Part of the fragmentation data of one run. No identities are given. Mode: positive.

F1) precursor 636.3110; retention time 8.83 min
(140.1287 345)
(159.1070 530)
(199.1328 999)
(252.1550 493)
(272.1268 370)
(316.1937 382)
(337.2396 370)
(474.5246 395)
(606.8214 345)
(614.3068 715)

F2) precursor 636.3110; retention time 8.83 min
(165.0890 794)
(184.1196 922)
(273.1691 666)
(282.2344 743)
(321.8405 897)
(398.1798 717)
(538.9349 692)
(578.9748 768)
(596.2505 999)
(606.8432 640)

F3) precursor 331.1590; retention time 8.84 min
(91.0578 81)
(119.0866 999)
(188.9153 51)
(194.0830 83)
(202.1214 54)
(209.1460 112)
(212.2424 112)
(249.2039 79)
(291.1732 69)
(313.2254 50)

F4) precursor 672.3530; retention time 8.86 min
(89.0624 999)
(128.1213 410)
(154.9998 560)
(163.0815 350)
(314.7785 350)
(432.3259 610)
(460.2520 360)
(578.3014 310)
(585.2101 350)
(633.2397 340)

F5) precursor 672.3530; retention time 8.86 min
(135.0394 319)
(175.0927 567)
(187.1133 299)
(357.2530 319)
(504.0342 999)
(590.3123 968)
(594.3266 309)
(610.2367 309)
(627.2112 577)
(627.4212 505)

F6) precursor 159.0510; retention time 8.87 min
(91.0521 305)
(91.0618 139)
(115.0529 999)
(115.0598 339)
(116.0604 151)
(117.0603 144)
(128.0608 166)
(129.0695 233)
(141.0746 159)
(144.0582 427)

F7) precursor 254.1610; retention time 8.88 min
(109.1064 922)
(142.0820 753)
(171.0991 999)
(171.1138 569)
(195.0860 615)
(205.1093 722)
(210.1360 938)
(211.1296 452)
(212.1490 948)
(239.1417 768)

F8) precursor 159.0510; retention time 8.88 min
(91.0568 128)
(115.0564 999)
(116.0606 108)
(116.0661 153)
(117.0724 127)
(131.0907 89)
(141.0713 88)
(144.0563 332)
(144.0652 81)
(145.0904 79)

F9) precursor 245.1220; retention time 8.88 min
(115.0511 120)
(127.0491 104)
(128.0605 629)
(129.0696 260)
(143.0854 999)
(143.0930 464)
(144.0877 282)
(149.0526 101)
(155.0878 152)
(230.1002 140)

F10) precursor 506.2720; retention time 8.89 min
(195.1123 150)
(259.1259 182)
(291.1629 973)
(292.1672 271)
(305.1674 302)
(319.1561 769)
(323.1865 592)
(333.1837 387)
(351.1777 999)
(383.1104 160)

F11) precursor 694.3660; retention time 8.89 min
(124.0859 659)
(265.1159 999)
(367.1758 612)
(372.1311 694)
(377.2233 541)
(425.3148 400)
(573.2777 282)
(665.6541 471)
(685.2818 294)
(690.3095 624)

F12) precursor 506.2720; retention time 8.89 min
(259.1363 161)
(291.1570 491)
(291.1750 93)
(292.1737 149)
(319.1516 388)
(320.1620 156)
(323.1854 297)
(351.1788 999)
(352.1952 135)
(366.2052 99)

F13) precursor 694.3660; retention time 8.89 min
(101.0600 582)
(134.1113 450)
(280.1613 649)
(383.1288 632)
(405.8567 500)
(453.1194 766)
(502.2805 516)
(571.9799 999)
(649.8514 816)
(654.3911 483)

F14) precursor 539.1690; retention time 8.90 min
(89.0616 660)
(134.0625 643)
(183.1183 440)
(195.1488 643)
(213.1079 610)
(303.1738 491)
(314.7932 474)
(325.1111 491)
(347.1147 999)
(417.1691 880)

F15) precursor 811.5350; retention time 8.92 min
(112.0757 80)
(333.2008 88)
(358.1534 118)
(368.1552 98)
(423.1675 77)
(601.6679 98)
(633.9703 95)
(637.3514 85)
(684.9524 111)
(811.5378 999)

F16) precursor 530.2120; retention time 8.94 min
(117.0729 277)
(317.1522 336)
(348.9092 478)
(383.2623 999)
(385.3000 319)
(388.9409 378)
(403.2664 285)
(446.2823 294)
(477.2218 352)
(513.3093 277)

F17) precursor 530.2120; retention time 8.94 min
(179.0727 590)
(265.1036 491)
(319.2942 508)
(359.9272 802)
(400.2841 540)
(408.2750 557)
(478.1782 933)
(488.3134 721)
(493.7499 754)
(513.2814 999)

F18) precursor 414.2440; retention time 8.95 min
(182.1287 999)
(261.1962 579)
(264.1992 196)
(264.2094 466)
(264.2208 378)
(289.1888 212)
(313.1419 321)
(346.2906 556)
(354.1874 185)
(373.2044 176)

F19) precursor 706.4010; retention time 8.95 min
(118.1009 235)
(380.9773 235)
(396.2351 999)
(510.5780 207)
(646.4409 271)
(652.9875 428)
(661.3315 207)
(685.3319 200)
(688.4291 257)
(702.6045 278)

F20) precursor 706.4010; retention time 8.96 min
(251.0976 516)
(286.1539 566)
(467.7780 999)
(530.3641 516)
(560.3584 766)
(587.2610 549)
(607.2953 599)
(627.3696 699)
(640.6257 549)
(682.8827 582)

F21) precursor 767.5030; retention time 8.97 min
(255.0914 29)
(428.9603 29)
(455.0775 30)
(537.4150 34)
(638.3211 25)
(644.3201 72)
(650.0793 28)
(692.5638 30)
(731.3413 27)
(767.5115 999)

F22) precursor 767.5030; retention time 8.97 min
(89.0650 613)
(439.2239 590)
(537.2802 999)
(634.7396 749)
(643.6823 931)
(645.3282 590)
(657.1128 590)
(666.3652 590)
(685.7117 840)
(721.2872 567)

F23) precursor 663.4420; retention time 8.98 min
(155.1086 17)
(235.0949 18)
(323.2218 17)
(334.1177 27)
(343.2200 999)
(343.2329 871)
(344.2303 458)
(573.1767 21)
(623.0059 24)
(630.3953 32)

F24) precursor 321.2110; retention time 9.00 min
(107.0855 837)
(109.1022 596)
(121.1011 777)
(123.1183 470)
(135.1149 362)
(143.0846 953)
(145.1032 352)
(147.1236 399)
(149.1329 999)
(257.2259 425)

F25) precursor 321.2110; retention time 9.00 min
(93.0703 254)
(107.0858 363)
(109.1032 195)
(121.1016 233)
(143.0865 999)
(147.1139 151)
(147.1219 134)
(149.1318 329)
(171.1180 164)
(187.1516 126)

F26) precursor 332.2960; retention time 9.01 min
(67.0564 71)
(91.0510 420)
(91.0570 675)
(92.0549 84)
(121.0679 92)
(175.1088 92)
(179.1486 105)
(198.1256 64)
(240.2680 999)
(241.2732 136)

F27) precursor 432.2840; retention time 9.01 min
(173.1391 379)
(192.9864 285)
(245.1837 453)
(245.1957 652)
(249.0574 425)
(287.2020 999)
(315.1998 392)
(386.2983 945)
(387.3055 355)
(414.3015 261)

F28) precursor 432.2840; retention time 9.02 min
(159.1165 147)
(173.1312 184)
(201.1250 107)
(245.1902 545)
(249.0578 257)
(269.1888 354)
(287.2010 748)
(386.3070 999)
(387.3081 183)
(414.3044 196)

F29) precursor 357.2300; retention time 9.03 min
(97.0334 383)
(130.0530 527)
(205.1560 370)
(205.1663 491)
(219.1355 686)
(219.1462 462)
(231.0661 294)
(233.1528 999)
(285.1660 344)
(357.2340 392)

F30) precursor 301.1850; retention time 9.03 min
(107.0939 48)
(117.0703 70)
(119.1059 49)
(145.0657 58)
(157.0704 52)
(159.0805 52)
(187.1104 999)
(187.1204 281)
(188.1177 110)
(199.1165 71)

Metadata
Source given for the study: cover crops
Preparation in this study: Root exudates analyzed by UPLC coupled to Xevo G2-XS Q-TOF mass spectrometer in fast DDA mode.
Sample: material: root exudate
Dataset: CoverCrop RootExudates LCMS/MS DDA
MassIVE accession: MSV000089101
